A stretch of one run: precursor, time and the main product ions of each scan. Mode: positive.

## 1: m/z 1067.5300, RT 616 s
m/z = 349.7541 371.1584 471.0847 719.3349 732.7579 775.4652 887.1639 918.3786 1005.4938 1046.9326
intensity = 22 45 26 100 29 18 25 23 20 38

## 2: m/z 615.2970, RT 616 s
m/z = 133.0836 141.0721 371.1504 457.2848 475.3602 487.7740 493.1170 501.2904 541.3141 604.6816
intensity = 100 46 48 43 51 56 87 54 54 44

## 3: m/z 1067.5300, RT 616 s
m/z = 648.4179 719.3185 720.3547 836.3677 888.4042 905.5167 954.8759 964.4854 1054.1404 1067.5244
intensity = 10 12 14 15 11 8 20 11 10 100

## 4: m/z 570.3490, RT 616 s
m/z = 109.0288 172.1266 337.9691 341.2786 403.1253 409.2467 417.0646 424.3295 445.7546 487.2293
intensity = 42 39 50 100 39 40 43 69 86 43

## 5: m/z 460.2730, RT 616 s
m/z = 71.0834 133.0828 133.0899 138.0641 189.1728 195.0618 261.1577 272.1771 407.2878 419.2594
intensity = 52 80 100 54 64 58 71 48 55 51

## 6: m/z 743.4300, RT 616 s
m/z = 434.3594 487.2828 514.0042 542.0084 546.2791 603.5389 617.3892 654.4162 657.3472 743.4368
intensity = 3 3 5 3 6 6 3 4 4 100

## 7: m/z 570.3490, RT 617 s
m/z = 299.2662 326.3120 363.1874 383.7850 408.9041 437.7186 445.9574 529.3306 533.2712 536.9794
intensity = 91 60 57 54 49 49 100 57 57 51

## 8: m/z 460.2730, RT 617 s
m/z = 118.0872 133.0923 151.1266 261.1454 396.3067 419.1962 425.3547 429.0392 443.3071 452.2368
intensity = 49 49 70 67 73 51 100 69 77 67

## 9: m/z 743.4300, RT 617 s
m/z = 241.1294 492.7669 496.6989 594.9004 656.8170 687.4474 703.3678 709.1635 726.3870 743.4357
intensity = 2 2 2 2 2 2 3 7 2 100

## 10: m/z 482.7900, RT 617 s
m/z = 97.0460 133.0861 221.1443 340.3258 355.2625 438.0929 439.2971 441.2628 463.2625 481.2596
intensity = 63 71 56 55 100 55 97 74 65 66

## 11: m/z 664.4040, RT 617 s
m/z = 255.1613 523.3978 524.4008
intensity = 10 100 29

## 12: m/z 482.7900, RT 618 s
m/z = 101.0670 114.1258 137.1294 144.0778 248.2148 375.3344 402.2343 407.2195 441.2798 441.8335
intensity = 54 60 63 66 100 76 57 90 71 68

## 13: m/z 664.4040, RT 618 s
m/z = 523.4003 524.4050
intensity = 100 27

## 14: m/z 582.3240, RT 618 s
m/z = 117.0921 211.1203 215.0533 299.2038 341.0546 444.3716 510.3165 511.3173 520.3414 564.3497
intensity = 40 44 42 48 57 47 66 57 52 100

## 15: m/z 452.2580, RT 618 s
m/z = 371.1627 379.2238 407.2598
intensity = 100 5 5

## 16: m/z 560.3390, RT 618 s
m/z = 150.0526 217.0913 222.0740 240.0880 241.0980 376.2094 439.1703 514.3644 521.3243 524.3527
intensity = 15 17 47 100 19 31 18 23 23 28

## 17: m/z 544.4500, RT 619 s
m/z = 319.2752 360.1864 488.2379 526.4622 527.4647
intensity = 5 6 5 100 28

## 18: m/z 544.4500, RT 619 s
m/z = 145.1048 221.0916 375.1050 487.2437 526.4652 527.4616 527.4853
intensity = 7 5 5 7 100 11 5

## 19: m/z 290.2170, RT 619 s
m/z = 93.0789 109.0666 109.0974 126.1036 126.9748 173.0387 208.1093 221.1222 260.1418 275.1367
intensity = 68 100 54 83 79 68 59 40 72 41

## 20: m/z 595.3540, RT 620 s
m/z = 260.1339 393.3173 420.9857 424.0599 445.0692 454.3568 454.3715 494.3929 567.3795 580.9805
intensity = 43 49 41 54 45 86 93 64 65 100

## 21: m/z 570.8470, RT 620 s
m/z = 87.0448 95.0552 152.1106 173.0998 247.1487 293.1992 369.1850 374.2080 505.7208 535.3985
intensity = 64 92 61 59 58 66 100 69 98 67

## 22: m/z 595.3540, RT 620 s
m/z = 95.0862 169.0516 291.3168 314.2831 389.2168 432.2724 454.3640 454.3863 475.2146 595.3505
intensity = 5 3 4 5 4 5 19 6 5 100

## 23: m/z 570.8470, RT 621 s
m/z = 71.0437 103.0392 133.0847 158.0968 239.1422 316.1689 343.2599 402.2359 409.2129 520.8309
intensity = 32 44 31 32 28 100 28 43 42 57

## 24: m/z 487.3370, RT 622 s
m/z = 127.0779 213.1452 357.2428 364.1989 365.1434 367.2878 371.1591 375.1690 398.1208 446.2877
intensity = 10 37 13 18 100 13 21 10 14 26

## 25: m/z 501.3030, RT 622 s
m/z = 133.0852 165.0468 295.1736 364.2536 379.1570 385.1776 446.7869 483.3026 483.3188 501.2961
intensity = 85 71 32 29 100 33 36 44 50 38

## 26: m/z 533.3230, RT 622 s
m/z = 105.0712 129.0977 309.1574 333.1742 398.3932 411.1047 411.1423 428.2528 493.2835 497.3506
intensity = 60 80 76 62 62 100 80 62 67 82

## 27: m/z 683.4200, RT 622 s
m/z = 133.0951 211.0958 382.2162 476.4007 479.2774 497.2213 510.0305 544.3186 544.4047 587.0361
intensity = 62 72 70 75 64 92 68 100 68 64

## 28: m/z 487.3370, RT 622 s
m/z = 83.0920 101.0678 326.1288 365.1479 365.1628 405.2030 406.2045 406.3503 407.1405 447.2357
intensity = 6 10 6 100 27 6 10 7 10 9

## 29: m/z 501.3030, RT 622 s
m/z = 113.0643 135.0828 274.1194 295.1776 335.2597 379.1582 385.1638 389.2673 421.2339 483.3133
intensity = 26 53 49 30 29 100 28 36 28 38

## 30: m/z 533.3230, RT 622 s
m/z = 163.1108 187.1180 281.1397 341.0740 388.2344 411.1189 447.1913 473.2840 504.3345 515.3882
intensity = 63 52 52 56 44 62 49 57 100 52

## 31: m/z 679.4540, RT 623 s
m/z = 177.1232 240.2321 297.1409 381.0209 392.2328 492.2439 493.2664 502.2528 662.4781 679.4565
intensity = 13 9 15 8 8 12 7 10 10 100

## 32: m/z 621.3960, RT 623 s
m/z = 133.0888 210.0844 222.1957 395.1860 538.4190 543.2772 565.1531 585.2753 604.3382 621.3889
intensity = 10 12 11 21 14 12 11 17 12 100

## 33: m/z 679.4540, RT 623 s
m/z = 90.0612 227.7598 291.2350 293.2481 398.2868 558.0419 609.8644 618.3695 671.8999 679.4594
intensity = 9 7 9 8 10 13 10 8 17 100

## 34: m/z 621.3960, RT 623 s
m/z = 100.0789 129.0769 131.0944 184.0819 199.0992 307.0926 405.2744 424.1992 585.3943 603.4399
intensity = 53 93 56 68 59 64 63 66 75 100

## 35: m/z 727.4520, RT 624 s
m/z = 146.0667 288.0949 300.2031 337.1882 355.2958 456.2101 603.2769 639.3542 647.1677 727.4628
intensity = 2 3 5 5 2 3 2 3 3 100

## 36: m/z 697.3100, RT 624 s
m/z = 243.9971 354.3383 395.1823 409.1914 414.1217 431.1556 467.2618 521.2663 612.2523 637.3578
intensity = 79 72 67 67 79 67 79 87 77 100

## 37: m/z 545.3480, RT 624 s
m/z = 133.1107 247.2150 254.2007 315.1859 325.1121 424.4752 475.3360 498.3274 505.2808 505.2947
intensity = 16 9 10 10 9 19 10 8 43 100

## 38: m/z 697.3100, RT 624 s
m/z = 133.1003 141.0912 261.1384 272.1830 547.2627 561.9624 562.0622 576.3118 582.3443 689.4528
intensity = 51 29 30 100 36 27 27 41 30 40

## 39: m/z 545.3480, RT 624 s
m/z = 165.0825 298.1761 356.2397 381.1608 440.4089 504.2058 505.2336 505.2882 506.2971 512.3312
intensity = 7 5 8 6 7 6 6 100 5 6

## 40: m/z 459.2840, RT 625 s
m/z = 111.1155 121.0677 123.1323 200.1477 244.2390 285.1841 316.1278 332.9623 379.7098 400.7004
intensity = 62 55 92 68 55 60 94 83 64 100

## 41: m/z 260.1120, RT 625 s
m/z = 109.1077 143.0821 207.1223 218.1052 228.0937 230.0983 245.1208 245.1333 246.1199 246.1383
intensity = 21 27 21 27 18 29 100 20 37 20

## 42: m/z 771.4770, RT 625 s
m/z = 370.0804 405.2345 411.1523 443.0841 471.1812 483.3906 487.2966 690.2630 763.9070 771.4861
intensity = 4 4 6 5 6 6 4 4 5 100

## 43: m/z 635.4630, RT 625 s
m/z = 133.0944 139.1204 184.0711 277.1551 293.2563 541.5469 541.6912 548.4236 554.0972 632.4546
intensity = 100 48 86 56 33 40 64 33 37 39

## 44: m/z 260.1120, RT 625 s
m/z = 107.0893 133.0732 136.9290 143.1129 145.0976 148.0962 175.1319 201.0430 245.1222 246.1362
intensity = 70 100 94 46 57 59 52 67 87 95

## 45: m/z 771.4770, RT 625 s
m/z = 74.1043 253.1068 374.2120 389.2010 401.2430 544.2416 555.2593 626.7690 697.1685 771.4879
intensity = 7 9 4 4 5 5 7 6 4 100

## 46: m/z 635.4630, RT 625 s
m/z = 178.1186 182.9568 184.0679 184.0788 242.2859 331.2679 495.3650 535.2666 535.3645 635.4604
intensity = 35 35 53 100 36 34 35 35 45 90

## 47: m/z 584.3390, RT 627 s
m/z = 59.0530 104.0463 161.1314 222.0593 263.2183 434.3459 435.2270 497.2176 541.7197 544.3118
intensity = 73 83 56 56 81 100 63 56 67 96

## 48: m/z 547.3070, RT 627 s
m/z = 133.0858 245.1915 267.1339 268.1328 339.0984 362.0814 369.3307 489.3195 507.2817 529.3947
intensity = 55 51 96 63 59 57 63 61 100 55

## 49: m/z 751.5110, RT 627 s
m/z = 349.1266 469.1601 509.2058 531.2626 553.3082 593.4859 630.2504 651.6423 706.2833 716.6511
intensity = 71 100 67 51 62 53 51 51 51 56

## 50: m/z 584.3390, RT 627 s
m/z = 147.0640 192.0793 255.2368 482.3732 498.1201 503.3330 511.3069 550.8259 566.4944 568.3521
intensity = 34 60 62 44 37 34 57 34 35 100

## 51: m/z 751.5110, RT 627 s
m/z = 231.1213 367.1986 447.1490 485.3041 495.9424 496.3477 611.1667 711.4265 734.2510 751.5217
intensity = 2 3 3 5 3 2 2 2 3 100

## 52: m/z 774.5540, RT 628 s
m/z = 101.0608 159.1069 175.1401 217.1382 275.1877 276.1844 642.0380 698.0861 744.0114 774.5598
intensity = 100 12 15 15 24 12 11 21 14 61

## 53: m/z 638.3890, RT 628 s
m/z = 171.0972 278.2399 328.2847 367.1397 367.2562 476.2926 497.3881 498.3964 505.2917 593.3603
intensity = 7 20 6 9 7 8 100 37 6 11

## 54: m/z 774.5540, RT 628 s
m/z = 101.0594 101.0639 117.0940 159.1440 164.1218 217.1415 217.1521 371.1547 692.4501 774.5634
intensity = 100 50 10 14 21 12 15 10 15 45

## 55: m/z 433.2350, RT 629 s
m/z = 143.0813 209.1905 267.1825 277.1657 281.1880 281.1980 295.1776 341.2102 341.2252 346.1683
intensity = 40 100 45 41 45 60 62 60 37 63

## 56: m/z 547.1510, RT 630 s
m/z = 253.1837 263.2098 267.1034 281.1589 351.1468 376.2312 507.2668 508.2197 519.3364 529.3359
intensity = 66 68 62 78 68 78 76 100 94 82

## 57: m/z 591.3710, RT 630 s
m/z = 295.2347 309.1978 350.1908 378.1915 380.1155 422.2440 505.2385 517.3638 574.5403 591.3655
intensity = 8 9 10 8 8 10 9 12 30 100

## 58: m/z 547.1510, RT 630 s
m/z = 259.0875 268.9528 277.0668 377.2213 379.1851 393.1802 420.1830 420.2697 443.2771 487.2945
intensity = 56 64 60 73 56 82 100 84 67 84

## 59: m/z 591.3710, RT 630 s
m/z = 147.1068 336.2596 430.9512 451.3391 519.3253 527.2648 532.2579 534.4090 574.3923 574.5294
intensity = 65 100 80 73 95 60 65 67 62 70

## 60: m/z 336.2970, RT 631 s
m/z = 81.0704 83.0862 93.0708 95.0865 97.1010 105.0702 109.1042 119.0850 121.1002 135.1168
intensity = 72 33 33 100 34 28 57 22 29 26

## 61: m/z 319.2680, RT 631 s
m/z = 79.0629 81.0680 95.0780 95.0878 105.0739 107.0911 109.1057 119.0850 133.1029 285.1574
intensity = 63 45 31 100 27 67 29 41 50 33

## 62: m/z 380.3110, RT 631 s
m/z = 71.0919 89.0606 99.0954 133.0893 175.1587 195.1218 228.1028 293.1801 339.6856 352.1582
intensity = 17 100 10 48 8 12 8 10 8 12

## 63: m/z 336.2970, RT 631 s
m/z = 81.0705 83.0863 93.0732 95.0862 105.0697 107.0880 109.1028 121.1027 123.1185 133.1007
intensity = 36 36 47 100 50 39 81 56 39 44

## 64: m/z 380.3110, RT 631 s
m/z = 89.0615 133.0897 159.1237 177.1071 186.1130 191.1071 195.1292 208.0658 289.1775 341.2137
intensity = 100 62 8 9 10 11 13 8 7 9

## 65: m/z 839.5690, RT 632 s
m/z = 350.1579 464.1996 612.0329 625.3607 627.2452 659.3613 682.8679 703.9424 800.8775 839.5664
intensity = 3 2 2 4 3 2 2 2 8 100

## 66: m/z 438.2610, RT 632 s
m/z = 85.1011 89.0598 95.0823 130.1650 133.0849 137.1054 159.0042 217.0456 255.2079 326.2225
intensity = 100 80 70 75 98 79 75 71 73 75

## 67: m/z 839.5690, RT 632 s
m/z = 151.0700 287.1562 324.6686 476.2531 523.3181 558.2592 692.3998 758.3117 804.5106 839.5652
intensity = 1 1 1 2 1 1 1 2 1 100

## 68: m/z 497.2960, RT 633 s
m/z = 133.0925 207.1420 210.0864 217.1621 229.2496 321.1537 333.1541 399.2043 437.3424 456.1775
intensity = 81 77 100 42 47 73 92 47 44 80

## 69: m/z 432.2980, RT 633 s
m/z = 164.0515 192.9974 299.2293 323.1788 333.2560 351.1671 356.0653 358.2404 372.2374 415.2684
intensity = 51 61 58 49 47 51 100 47 49 58

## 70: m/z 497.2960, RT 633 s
m/z = 168.1442 178.1169 256.1792 263.1329 333.8254 341.1149 415.2614 455.2541 457.2012 459.2069
intensity = 42 81 42 56 48 48 100 44 52 62

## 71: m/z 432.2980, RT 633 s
m/z = 193.1547 227.1274 253.2340 267.1763 273.2653 293.1352 308.1545 327.1883 382.7704 392.2343
intensity = 41 58 69 89 47 41 41 62 100 41

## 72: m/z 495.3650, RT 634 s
m/z = 89.0608 89.0676 117.0951 133.0895 177.1119 203.0941 283.1761 450.2974 467.1567 478.4070
intensity = 96 24 12 100 12 12 10 9 8 11

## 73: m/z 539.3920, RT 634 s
m/z = 89.0596 113.1399 117.0928 133.0873 133.0992 177.1129 195.1082 322.1526 460.2814 498.1736
intensity = 100 16 15 58 18 22 20 15 18 15

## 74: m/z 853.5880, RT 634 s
m/z = 191.1413 276.1865 331.1501 571.7775 634.4492 713.4709 717.8508 795.5027 812.1671 853.5862
intensity = 4 3 4 4 4 6 7 6 4 100

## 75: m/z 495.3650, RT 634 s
m/z = 57.0694 71.0842 71.0897 73.0649 85.1013 89.0620 133.0856 166.0933 169.2018 267.1497
intensity = 7 10 14 7 9 100 55 6 9 8

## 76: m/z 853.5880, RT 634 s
m/z = 214.1469 286.1483 309.1799 347.2708 412.7750 588.9381 795.5413 797.2554 842.6259 853.5802
intensity = 3 6 4 6 3 4 4 3 4 100

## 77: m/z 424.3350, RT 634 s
m/z = 89.0603 99.1225 127.1513 133.0856 195.1259 217.1972 225.1234 337.2433 385.1828 407.3270
intensity = 42 21 18 50 16 16 17 61 100 16

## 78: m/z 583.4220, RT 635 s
m/z = 85.1008 85.1060 89.0600 131.0793 133.0872 133.0943 175.1006 177.1127 336.3014 543.1622
intensity = 22 15 100 19 71 22 15 36 13 17

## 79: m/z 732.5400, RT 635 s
m/z = 89.0606 99.1187 133.0844 133.0924 177.1198 257.2461 301.2728 715.5295 716.5267 732.5493
intensity = 57 22 77 31 73 37 26 50 27 100

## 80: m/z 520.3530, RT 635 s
m/z = 259.0731 397.1269 397.1394 398.1456 399.1292 438.1682 439.1678 440.1645 479.3183 520.3455
intensity = 25 57 24 34 39 100 41 25 28 57

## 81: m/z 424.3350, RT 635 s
m/z = 89.0613 134.0809 147.1192 181.0114 205.0925 319.1791 322.2656 384.2590 385.1641 385.1765
intensity = 87 48 60 58 94 38 42 62 60 100

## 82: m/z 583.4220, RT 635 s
m/z = 71.0840 83.0890 85.1056 89.0606 117.1016 127.1460 133.0875 169.1957 177.1117 511.7365
intensity = 18 12 13 94 20 10 100 11 40 11

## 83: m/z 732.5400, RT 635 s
m/z = 89.0578 117.0932 133.0852 133.0937 177.1119 257.2498 301.2776 547.3324 715.5302 732.5482
intensity = 22 19 63 15 35 32 25 12 26 100

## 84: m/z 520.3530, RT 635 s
m/z = 369.1070 369.1194 397.1430 399.1298 407.2868 438.1606 438.1767 440.1589 477.2902 479.1073
intensity = 57 78 100 51 85 70 64 56 60 62

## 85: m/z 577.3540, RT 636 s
m/z = 534.3277 534.3541
intensity = 76 100

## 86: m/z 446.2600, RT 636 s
m/z = 109.1000 145.1089 280.8267 336.2425 365.2225 380.7402 405.2099 406.3014 411.2980 429.2252
intensity = 35 41 31 61 50 34 44 100 50 52

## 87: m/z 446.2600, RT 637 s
m/z = 91.0613 124.1194 133.0860 147.1237 209.1014 322.2769 328.0619 356.0544 401.2291 407.2468
intensity = 52 65 70 56 100 52 57 85 67 56

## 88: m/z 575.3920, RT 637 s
m/z = 575.2852 575.4131
intensity = 37 100

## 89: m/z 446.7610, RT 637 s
m/z = 89.0615 123.9856 137.1378 211.1542 230.1490 307.3223 347.1931 366.3067 406.3023 407.2382
intensity = 77 75 61 48 56 51 100 49 75 64

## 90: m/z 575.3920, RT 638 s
m/z = 455.3335
intensity = 100

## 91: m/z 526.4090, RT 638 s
m/z = 89.0593 127.1500 133.0871 167.1204 177.1082 177.1162 318.2643 327.2052 327.2142 486.9718
intensity = 23 13 100 12 19 16 19 15 43 31

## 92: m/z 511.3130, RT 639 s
m/z = 117.0862 230.1412 236.0833 358.2609 381.1568 385.1758 386.2061 412.3797 451.4550 474.8194
intensity = 73 61 66 64 69 100 91 64 83 93

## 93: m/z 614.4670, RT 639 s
m/z = 89.0576 89.0612 133.0859 177.1114 177.1189 221.1382 415.2655 551.2208 597.4421 597.4998
intensity = 35 100 95 41 23 33 29 28 24 40

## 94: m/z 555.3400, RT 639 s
m/z = 157.9834 169.0464 189.0811 289.1700 352.0038 371.2456 413.2252 510.4152 513.2782 525.8541
intensity = 51 59 60 54 53 75 100 53 93 51

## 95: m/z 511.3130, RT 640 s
m/z = 133.0870 211.2066 219.1493 238.0823 312.0395 385.2010 406.1227 423.3004 451.3017 466.1269
intensity = 56 68 100 77 43 42 42 51 53 70

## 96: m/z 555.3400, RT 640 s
m/z = 154.0839 162.0806 187.0946 195.1252 343.1434 390.8633 413.1534 439.2915 488.2106 511.3772
intensity = 78 45 47 67 59 100 79 53 65 47

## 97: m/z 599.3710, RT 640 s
m/z = 133.0877 145.1155 321.1345 371.2407 397.6785 440.3196 451.2930 474.3709 581.2874 585.3666
intensity = 77 50 50 55 55 59 100 80 70 55

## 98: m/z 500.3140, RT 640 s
m/z = 138.1413 219.1664 247.0656 339.2293 396.2849 439.2315 440.3188 459.2741 459.3110 459.3377
intensity = 61 39 59 36 36 41 55 36 100 40

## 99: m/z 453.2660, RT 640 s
m/z = 109.1051 157.1241 161.9877 241.0777 296.2142 347.3101 367.9302 371.1713 407.3155 413.1989
intensity = 77 42 74 51 49 60 42 53 44 100

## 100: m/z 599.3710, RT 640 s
m/z = 177.1183 253.2126 265.1624 322.9044 334.2242 393.1883 401.1632 418.7686 478.1967 485.3636
intensity = 48 37 39 100 49 39 58 87 92 85

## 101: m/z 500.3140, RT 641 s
m/z = 64.9830 109.1013 191.1658 379.1708 384.2322 419.1511 455.2810 459.3280 460.0334 460.3242
intensity = 47 63 66 69 100 51 63 46 63 54

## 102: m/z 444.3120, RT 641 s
m/z = 131.0858 160.0125 185.8922 230.1851 246.1662 252.1590 276.1010 280.0289 280.9295 327.2090
intensity = 53 100 76 78 67 63 86 67 71 86

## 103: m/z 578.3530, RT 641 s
m/z = 148.0126 287.1018 352.2090 368.9112 387.1276 461.2142 488.3772 516.2405 537.3160 539.6758
intensity = 39 38 38 56 38 48 44 44 72 100

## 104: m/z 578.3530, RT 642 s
m/z = 121.0706 229.1228 262.0451 325.1818 365.2108 396.7762 397.1771 480.1901 511.3731 578.3582
intensity = 53 49 36 47 35 36 40 43 40 100

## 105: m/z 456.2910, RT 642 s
m/z = 143.0916 184.1789 313.2144 321.1786 335.1555 357.1227 371.2427 376.0999 416.2218 456.2919
intensity = 46 38 30 27 27 39 33 34 53 100

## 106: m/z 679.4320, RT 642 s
m/z = 123.1183 269.2689 309.2075 388.9221 439.1572 484.1482 562.4611 605.3643 621.4559 679.4361
intensity = 10 20 11 13 14 11 11 25 13 100

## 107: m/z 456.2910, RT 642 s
m/z = 147.1220 184.0661 200.2060 226.0448 227.2023 275.1172 295.9365 349.2534 414.1770 439.3580
intensity = 39 68 31 29 29 100 30 38 29 35

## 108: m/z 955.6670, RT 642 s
m/z = 398.8518 561.3998 564.0675 595.7382 596.8947 759.8449 821.1010 851.7887 885.5465 939.4687
intensity = 46 98 50 50 100 44 71 48 44 50

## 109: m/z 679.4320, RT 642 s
m/z = 243.0933 247.1071 256.8384 265.1227 269.2244 442.2033 533.2739 549.3870 564.1387 606.6673
intensity = 58 60 96 53 56 67 100 53 51 58

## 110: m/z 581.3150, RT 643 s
m/z = 86.0977 246.0750 281.1312 303.2297 321.8141 353.1255 431.2137 435.2829 528.9966 543.2729
intensity = 14 12 12 12 17 13 12 100 18 17

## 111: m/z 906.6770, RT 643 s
m/z = 115.0762 117.0951 133.0943 175.1319 175.1406 349.2562 407.3182 428.9721 524.4052 906.6815
intensity = 19 23 18 25 23 26 27 14 19 100

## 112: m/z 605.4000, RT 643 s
m/z = 210.1887 223.1610 233.0447 239.1314 438.7888 462.2557 523.8329 545.4453 568.4432 600.4377
intensity = 70 66 62 70 70 68 100 81 74 66

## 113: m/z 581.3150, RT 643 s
m/z = 102.0655 160.9031 197.1406 348.2333 353.1301 358.2387 435.2704 436.2956 478.3090 540.3210
intensity = 61 43 63 46 100 46 60 49 99 68

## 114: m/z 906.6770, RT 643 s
m/z = 117.0920 118.1028 175.1287 349.2563 465.3548 466.3438 523.3947 889.6682 890.6551 906.6833
intensity = 25 13 40 16 12 11 12 14 16 100

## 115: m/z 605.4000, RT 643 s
m/z = 81.0366 89.0624 222.1001 324.2434 349.1221 422.9863 433.1628 450.3204 504.1862 504.2755
intensity = 100 74 89 97 80 91 77 74 97 80

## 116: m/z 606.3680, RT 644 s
m/z = 294.1161 305.2364 316.1687 416.8960 447.7178 477.3334 479.3019 561.3126 588.5661 606.3734
intensity = 18 16 17 41 19 16 16 19 16 100

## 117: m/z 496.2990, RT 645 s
m/z = 103.0382 107.0918 180.0631 267.2322 334.1975 379.2195 406.2132 437.2799 461.5009 467.8220
intensity = 50 50 50 63 58 58 100 65 90 94

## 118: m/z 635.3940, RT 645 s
m/z = 125.1058 133.0951 273.1379 393.1479 489.3835 495.4068 591.2266 591.3172 592.3845 635.4007
intensity = 45 16 13 13 15 33 15 16 14 100

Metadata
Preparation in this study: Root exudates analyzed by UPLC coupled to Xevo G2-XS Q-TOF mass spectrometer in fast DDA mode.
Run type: pooled QC
Dataset: CoverCrop RootExudates LCMS/MS DDA
Keywords: cover crops
